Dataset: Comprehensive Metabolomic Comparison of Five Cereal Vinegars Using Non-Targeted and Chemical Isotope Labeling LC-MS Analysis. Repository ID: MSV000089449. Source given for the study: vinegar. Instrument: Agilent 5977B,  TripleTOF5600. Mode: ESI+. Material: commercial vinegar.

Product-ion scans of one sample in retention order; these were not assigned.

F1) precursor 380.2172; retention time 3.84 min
<mass>55.0555 72.0814 123.0430 136.0751 165.0547 171.1471 182.0833 199.1427 251.0366 281.1473 295.1052 380.2161</mass>
<intensity>12 100 7 21 17 96 21 39 5 23 4 6</intensity>

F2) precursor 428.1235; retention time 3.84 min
<mass>100.9326 184.0050 185.9976 208.9976 211.0208 221.0356 239.0173 250.0274 251.0490 253.0661 267.0009 267.0110 268.0131 269.0583 297.0556 310.0465 310.0597 311.0728 356.0693 366.1073</mass>
<intensity>5 31 10 9 4 6 5 5 10 5 12 5 100 19 7 5 12 14 22 4</intensity>

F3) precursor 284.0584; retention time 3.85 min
<mass>56.9679 70.0645 74.0215 84.0432 120.0109 121.0019 125.0715 148.0157 149.0605 192.0326 239.1284 239.1375</mass>
<intensity>6 9 5 5 4 15 12 10 13 100 4 17</intensity>

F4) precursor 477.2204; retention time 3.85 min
<mass>84.9638 86.0972 235.0772 253.0758 281.0793 285.0926 431.2037 477.2181</mass>
<intensity>9 9 22 9 100 13 10 13</intensity>

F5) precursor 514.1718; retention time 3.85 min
<mass>114.9500 158.0049 158.9316 173.9518 173.9662 183.0857 185.9967 193.0579 227.0759 246.0173 263.1314 276.1096 294.1086 318.0691 338.0990 382.1021 514.1738</mass>
<intensity>6 20 11 16 13 8 59 8 9 36 10 10 54 7 100 12 37</intensity>

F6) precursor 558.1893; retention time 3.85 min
<mass>142.9780 144.9940 159.0068 159.9818 184.9851 185.9985 186.9963 200.0151 204.0094 218.0309 231.0574 231.0684 244.0018 258.0478 263.1364 263.1514 268.0486 269.0614 272.0674 275.0542 290.0764 290.0945 300.1053 318.0671 318.0835 336.1059 338.0842 338.0995 354.1335 362.0607 558.1825</mass>
<intensity>4 6 50 7 11 14 26 27 35 10 8 36 8 14 13 11 9 26 100 47 6 9 12 9 17 21 6 10 5 22 19</intensity>

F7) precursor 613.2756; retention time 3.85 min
<mass>241.0962 259.0943 327.1647 345.1758 355.1652 371.1537 399.0967 417.1584 417.1914</mass>
<intensity>8 5 100 9 7 24 4 10 5</intensity>

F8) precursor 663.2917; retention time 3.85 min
<mass>235.0693 235.0824 263.1417 271.0544 369.1163 431.1870 467.1596 467.1853 663.2843</mass>
<intensity>35 10 28 52 4 47 100 34 23</intensity>

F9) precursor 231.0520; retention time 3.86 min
<mass>54.9899 56.9683 71.9524 72.0794 72.9398 82.9806 84.9930 91.0509 98.9728 112.9852 155.0616 185.0369 185.0561</mass>
<intensity>9 32 13 11 8 11 14 11 100 5 11 4 24</intensity>

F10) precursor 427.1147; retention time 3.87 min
<mass>112.9904 120.0786 128.0620 165.1015 171.0798 179.1176 185.0509 197.1304 198.0836 207.9825 209.0037 210.0036 213.1261 221.0284 225.0836 231.0564 251.0535 253.0667 267.0757 309.0878 311.0707 321.0954 323.0988 335.1004 337.1182 343.1609 343.1764 347.0986 365.1178 365.1392</mass>
<intensity>19 7 6 6 4 9 23 9 12 6 12 7 18 8 5 15 5 68 16 14 29 6 6 6 34 7 4 8 100 10</intensity>

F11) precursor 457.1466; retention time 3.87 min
<mass>56.9664 70.0666 86.0999 98.9800 125.0253 153.0220 155.0028 162.0332 215.0194 235.0752 253.0902 261.0591 263.0434 295.0600 295.0940 349.1344 351.1283 358.1451 358.1638 365.1316 375.1179 393.1395</mass>
<intensity>13 4 5 17 14 6 6 15 25 100 19 24 16 4 98 39 82 5 5 32 24 43</intensity>

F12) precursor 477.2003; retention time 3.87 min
<mass>84.9623 86.0946 136.0023 188.0340 225.1111 235.0778 253.0868 263.1354 281.0762 301.0683 327.1665 369.1206 477.1932</mass>
<intensity>15 13 8 30 11 32 15 23 100 4 30 9 72</intensity>

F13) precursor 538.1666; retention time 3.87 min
<mass>169.9942 185.0465 188.0360 210.0105 251.0401 251.0501 253.9865 265.0282 268.0499 269.0532 270.0499 282.0693 283.0555 286.0526 294.0634 296.0366 306.0992 312.0736 342.0541 342.0938 362.0805 446.1450 448.1579 448.1743 490.1941 492.1395 520.2189 538.1630</mass>
<intensity>24 25 9 17 11 7 24 11 15 100 8 35 8 8 8 20 12 4 32 26 9 36 15 5 5 15 11 16</intensity>

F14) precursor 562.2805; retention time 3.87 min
<mass>70.0668 263.1382 338.0979</mass>
<intensity>15 100 6</intensity>

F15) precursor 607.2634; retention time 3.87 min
<mass>98.9709 235.0752 253.0872 295.0955 307.1198 308.1346 321.1484 344.1994 349.1234 349.1491 351.1272 393.1521 411.0630 411.1308 411.1483 431.1190</mass>
<intensity>4 100 22 85 8 8 34 11 6 17 32 9 6 26 61 6</intensity>

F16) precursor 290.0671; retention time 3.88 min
<mass>72.9401 98.0615 100.9274 150.0470 174.0282 175.0021 184.0059 202.0499 218.0914 229.9882 244.0526 244.0702 272.0579 272.0771</mass>
<intensity>18 10 10 4 9 28 7 25 10 5 5 33 100 17</intensity>

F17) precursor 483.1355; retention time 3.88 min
<mass>98.9747 153.0194 155.0020 159.9632 169.0119 171.0225 173.0161 191.0289 197.0137 197.1333 213.0419 213.1182 215.0205 217.0714 243.9699 247.0513 251.0624 269.0704 271.0450 275.0430 287.0306 289.0775 307.0522 307.0758 311.0766 311.0932 329.0756 329.0928 329.1208 331.0630 373.0895 391.0904 391.1041</mass>
<intensity>20 19 44 14 24 11 22 19 18 16 60 16 99 8 18 4 13 7 19 49 52 19 15 15 7 10 23 56 5 38 65 100 25</intensity>

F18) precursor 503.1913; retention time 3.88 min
<mass>131.0022 191.0261 197.1224 197.1324 217.0786 245.0717 247.0516 263.1464 265.0407 289.0623 295.1157 307.0482 307.0710 343.0351</mass>
<intensity>57 55 10 8 8 71 45 6 6 14 10 10 100 14</intensity>

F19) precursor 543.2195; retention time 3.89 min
<mass>98.9702 98.9771 120.0788 171.0324 185.0541 213.0366 215.0145 231.0530 235.0603 235.0748 263.1326 265.1411 265.1492 279.0819 279.1006 285.1141 287.0754 287.1013 329.0875 347.0858 347.1144 367.1384 367.1844 381.1303 393.1170</mass>
<intensity>12 37 19 67 5 57 35 57 6 18 19 6 48 39 10 40 100 13 36 44 55 30 30 15 16</intensity>

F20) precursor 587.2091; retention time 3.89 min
<mass>153.0209 155.0014 171.0336 173.0164 197.0046 213.0442 215.0205 267.0942 269.0639 269.0751 275.0418 311.0877 322.1292 329.0724 329.0851 329.1045 331.0630 331.0806 355.0762 373.0706 391.0908 569.1683 587.2043</mass>
<intensity>26 4 4 6 6 25 41 16 6 5 38 10 4 12 39 10 4 14 4 20 100 8 12</intensity>

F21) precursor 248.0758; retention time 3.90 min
<mass>54.9853 68.0525 70.0684 95.0669 98.9766 100.9372 110.0372 130.0704 135.0321 146.0649 162.1029 189.0687 202.0746 204.0879 212.1047 230.1354 248.0738</mass>
<intensity>11 12 14 5 7 11 5 11 100 9 24 13 27 42 10 14 7</intensity>

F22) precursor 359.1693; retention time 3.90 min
<mass>84.0482 91.0544 129.0728 130.0560 143.0629 143.0760 156.1390 158.0955 167.0478 167.0697 168.0822 185.0583 185.1041 196.0668 202.0751 257.1090 295.1169 344.1494</mass>
<intensity>24 9 15 19 12 16 12 100 27 32 63 73 13 18 28 5 11 24</intensity>

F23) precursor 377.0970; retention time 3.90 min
<mass>129.0497 155.0292 171.0625 173.0250 181.0769 183.0620 197.0830 197.1140 201.0104 201.0241 201.1042 201.1182 215.1185 215.1344 241.0957 241.1094 245.0865 253.0957 261.0353 269.1078 285.0923 287.0989 287.1108 315.0929 359.1653</mass>
<intensity>35 36 22 41 10 13 27 15 27 27 7 7 59 30 100 35 34 8 8 24 24 8 4 25 7</intensity>

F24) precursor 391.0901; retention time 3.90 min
<mass>98.9747 120.0776 121.0285 125.0257 127.0089 149.0232 153.0231 155.0028 173.0130 181.0512 197.0063 197.0854 213.0405 215.0220 269.0645 329.0914 373.0618</mass>
<intensity>8 4 4 11 5 100 15 13 8 4 8 4 8 16 19 11 5</intensity>

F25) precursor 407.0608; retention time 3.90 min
<mass>114.9827 128.9619 141.0032 143.0172 144.9585 157.0339 159.0018 159.0149 160.9859 167.0603 168.9869 168.9989 173.0903 184.9835 186.9983 187.0080 197.0021 200.9809 201.0129 201.0260 202.9903 205.0166 229.0130 230.9908 241.0612 245.0682 255.0629 255.0778 283.0486 283.0663 285.0441 287.0284 317.0522 345.0571 345.0736 347.0431</mass>
<intensity>17 14 38 17 14 15 15 45 20 21 31 31 16 24 22 33 22 45 23 20 34 17 81 39 19 87 19 41 40 100 30 20 32 44 33 59</intensity>

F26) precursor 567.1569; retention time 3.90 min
<mass>98.9756 111.0119 125.0246 127.0121 153.0201 155.0061 169.0189 173.0081 199.1348 213.0377 215.0242 267.1010 269.0674 271.0464 275.0452 311.0682 329.0923 331.0715 355.0734 373.0622 373.0977 391.0732 391.0960 521.1071 567.1529</mass>
<intensity>4 5 12 7 38 25 23 23 9 43 52 7 25 25 42 8 72 48 8 9 30 28 100 20 5</intensity>

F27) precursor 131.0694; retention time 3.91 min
<mass>55.9363 55.9394 56.9685 71.9291 71.9529 72.9376 84.9591 89.9428 90.9027</mass>
<intensity>5 21 67 86 32 100 12 9 12</intensity>

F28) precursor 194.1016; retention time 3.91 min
<mass>56.9669 62.9832 71.0510 77.0396 107.0515 135.0415 148.0774 162.9019</mass>
<intensity>4 9 60 35 95 100 7 15</intensity>

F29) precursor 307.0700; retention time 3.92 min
<mass>56.9686 72.9412 82.9840 84.9596 98.9760 112.9941 125.0290 131.0017 154.9968 181.1042 191.0143 191.0237 192.0092 197.0192 201.0349 245.0670 271.0446</mass>
<intensity>15 6 16 7 5 9 18 100 10 10 4 23 5 4 4 25 13</intensity>

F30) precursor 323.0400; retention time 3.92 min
<mass>56.9405 70.9604 72.9397 102.9445 112.0753 114.9470 116.9616 128.9590 128.9674 130.0879 135.0296 144.9608 146.9778 148.9910 149.0614 152.1084 159.0153 164.9859 168.9973 180.0744 185.0472 187.0041 202.0236 206.9878 207.0006 213.0181 224.0946 259.1415 259.1824 261.0429 263.0099 305.1452 305.1625</mass>
<intensity>7 8 21 8 29 28 21 7 13 6 9 12 87 42 24 6 9 18 35 7 46 15 7 7 21 29 7 16 16 100 12 9 17</intensity>

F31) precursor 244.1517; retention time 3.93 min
<mass>56.9660 97.0996 105.0360 148.9891 152.0620 167.0729 169.9040 198.1004 198.1213 208.1381 226.1448 244.1499</mass>
<intensity>18 42 4 14 19 10 5 17 39 17 100 28</intensity>

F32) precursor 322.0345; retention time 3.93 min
<mass>70.9590 72.0838 72.9338 128.9605 141.0038 145.9627 159.0124 163.9730 185.9935 202.0302 204.0991 260.0284 281.0911</mass>
<intensity>8 6 4 6 6 33 100 14 31 42 14 28 6</intensity>

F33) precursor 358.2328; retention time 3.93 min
<mass>70.0683 72.0856 86.0940 88.0793 114.9425 144.1346 156.1379 246.0330 252.1367 296.1347 341.0919 358.2289</mass>
<intensity>7 4 12 12 8 6 100 30 4 13 62 20</intensity>

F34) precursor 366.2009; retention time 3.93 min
<mass>72.0843 88.1157 91.0522 103.0540 120.0827 157.9628 219.1496 247.1416 252.0751 348.1858 366.2032</mass>
<intensity>21 5 7 9 100 7 83 12 12 5 32</intensity>

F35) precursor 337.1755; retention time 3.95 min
<mass>67.0572 69.0761 70.0619 82.0331 84.0434 94.0665 97.0675 130.0525 240.1186 291.0553 291.1604 291.1829 337.1759</mass>
<intensity>2 2 4 4 5 36 2 9 4 2 13 2 100</intensity>

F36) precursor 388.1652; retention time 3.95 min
<mass>58.0666 70.0681 73.0511 98.0963 111.0486 129.0521 141.0959 142.1203 147.0676 158.0988 165.0769 250.9668 250.9777 261.1002 265.0179 266.9977 269.0579 278.0768 281.0441 298.1963 344.1690 355.0677</mass>
<intensity>4 9 6 4 4 8 7 8 10 5 5 10 7 10 9 63 9 5 33 5 13 100</intensity>

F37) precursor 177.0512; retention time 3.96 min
<mass>54.9905 55.0580 55.9382 56.9674 62.9819 62.9919 70.9560 71.9327 72.9378 82.9816 84.9605 86.9762 86.9993 87.0058 98.9804 104.9916 105.0024 131.0021 159.0185</mass>
<intensity>35 9 46 100 14 19 15 35 63 40 49 17 11 6 29 9 42 74 15</intensity>

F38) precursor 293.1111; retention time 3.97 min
<mass>70.0667 91.0531 93.0691 98.9720 102.9958 136.0723 139.0865 146.9745 149.0185 165.1313 167.0620 167.0780 175.0106 194.0749 201.0470 257.0919 293.1110</mass>
<intensity>7 31 4 13 18 10 26 21 48 39 11 81 23 18 18 28 100</intensity>

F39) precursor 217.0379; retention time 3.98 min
<mass>54.9904 56.9689 59.0104 60.9902 69.0685 71.9518 84.9537 84.9615 98.9756 101.0096 102.9890 102.9974 145.0055 155.0633 169.0773 170.0927</mass>
<intensity>4 7 9 7 13 19 7 27 100 6 4 11 28 15 8 16</intensity>

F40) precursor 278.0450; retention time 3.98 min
<mass>55.9368 70.9559 72.9383 87.9650 88.0376 100.9430 114.9461 115.9544 129.9657 131.9500 132.9583 142.9519 144.9855 144.9991 145.9671 146.9745 154.0160 156.9521 157.9645 157.9881 160.0131 170.0040 174.9612 176.0571 184.1117 186.0008 187.0039 187.9711 205.9835 260.1308</mass>
<intensity>17 15 52 18 5 6 100 51 4 19 32 14 7 7 22 9 7 10 85 5 5 11 8 11 5 26 16 5 18 23</intensity>
